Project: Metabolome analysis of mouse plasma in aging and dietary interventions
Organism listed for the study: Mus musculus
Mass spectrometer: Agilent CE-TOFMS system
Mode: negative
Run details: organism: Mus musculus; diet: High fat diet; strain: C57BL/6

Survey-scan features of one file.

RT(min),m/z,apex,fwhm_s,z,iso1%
26.66,58.941,4.5e3,15,-,-
26.66,120.447,4.4e3,6,-,-
26.66,92.592,1.4e3,8,-,-
26.67,194.989,1.9e3,27,-,-
26.68,157.038,2.8e3,12,-,-
26.68,682.023,1.9e3,37,-,-
26.69,58.687,4.1e3,4,-,-
26.69,118.173,2.0e3,7,-,-
26.70,60.940,2.5e3,6,-,-
26.70,61.481,1.9e3,3,-,-
26.70,118.736,1.8e3,4,-,-
26.72,119.988,6.6e3,10,-,-
26.72,120.357,4.9e3,6,-,-
26.73,120.549,4.0e3,3,-,-
26.74,60.487,4.0e3,6,-,-
26.74,60.636,3.5e3,7,-,-
26.75,60.944,2.5e3,7,-,-
26.75,118.413,2.1e3,5,-,-
26.75,61.445,2.0e3,7,-,-
26.76,118.185,2.3e3,4,-,-
26.76,61.418,2.0e3,7,-,-
26.76,92.660,1.3e3,3,-,-
26.78,119.923,7.8e3,5,-,-
26.78,59.954,7.6e3,9,-,-
26.78,60.320,5.2e3,5,-,-
26.78,120.574,3.7e3,5,-,-
26.78,61.258,2.3e3,7,-,-
26.78,58.489,2.1e3,7,-,-
26.81,60.808,2.8e3,7,-,-
26.83,92.130,7.8e3,10,-,-
26.83,60.799,3.0e3,5,-,-
26.83,92.526,1.6e3,13,-,-
26.84,124.039,1.6e3,6,-,-
26.85,91.037,2.1e3,4,-,-
26.85,106.021,1.6e3,5,-,-
26.85,65.999,1.3e3,13,-,-
26.86,60.591,3.5e3,7,-,-
26.86,123.993,1.9e3,17,-,-
26.86,61.614,1.5e3,5,-,-
26.86,144.995,1.4e3,27,-,-
26.87,118.920,1.9e3,8,-,-
26.87,121.907,1.4e3,3,-,-
26.89,121.637,1.7e3,6,-,-
26.92,118.882,1.7e3,7,-,-
26.93,60.595,3.8e3,6,-,-
26.95,92.341,2.6e3,4,-,-
26.95,60.945,2.5e3,7,-,-
26.95,118.021,1.8e3,5,-,-
26.95,61.755,1.6e3,6,-,-
26.96,60.166,7.2e3,18,-,-
26.96,58.749,4.2e3,9,-,-
26.96,121.143,2.9e3,9,-,-
26.96,61.728,1.5e3,5,-,-
26.98,121.412,1.9e3,6,-,-
26.99,60.365,5.0e3,5,-,-
27.01,59.931,8.1e3,6,-,-
27.01,94.016,4.0e3,37,-,-
27.01,62.089,1.4e3,10,-,-
27.02,58.785,4.4e3,5,-,-
27.02,61.090,3.1e3,9,-,-
27.02,120.945,2.7e3,4,-,-
27.03,121.823,1.6e3,7,-,-
27.04,120.173,8.0e3,9,-,-
27.04,119.949,7.1e3,3,-,-
27.04,60.690,3.2e3,6,-,-
27.04,61.509,1.8e3,6,-,-
27.04,62.062,1.5e3,3,-,-
27.06,106.021,1.5e3,7,-,-
27.07,118.040,1.9e3,7,-,-
27.08,60.184,7.2e3,7,-,-
27.09,92.526,1.6e3,5,-,-
27.09,61.820,1.4e3,7,-,-
27.11,118.540,1.9e3,6,-,-
27.11,96.973,1.7e3,87,-,-
27.12,123.993,2.1e3,12,-,-
27.13,60.419,4.6e3,3,-,-
27.13,118.704,1.8e3,7,-,-
27.14,58.967,4.4e3,5,-,-
27.14,61.367,2.1e3,9,-,-
27.14,194.988,1.4e3,4,-,-
27.16,120.408,4.9e3,9,-,-
27.17,118.010,1.9e3,4,-,-
27.17,106.025,1.9e3,18,-,-
27.18,92.224,3.5e3,5,-,-
27.18,682.023,2.0e3,16,-,-
27.21,61.427,2.0e3,5,-,-
27.21,121.913,1.4e3,7,-,-
27.22,194.983,1.6e3,7,-,-
27.23,134.043,2.4e3,29,-,-
27.23,118.527,1.8e3,7,-,-
27.24,122.010,1.5e3,5,-,-
27.25,58.572,3.6e3,7,-,-
27.25,121.310,2.2e3,5,-,-
27.26,283.262,1.8e3,32,-,-
27.27,61.322,2.2e3,5,-,-
27.27,696.028,1.5e3,29,-,-
27.28,60.645,3.5e3,5,-,-
27.28,118.470,2.1e3,6,-,-
27.28,121.765,1.5e3,9,-,-
27.30,60.482,4.1e3,7,-,-
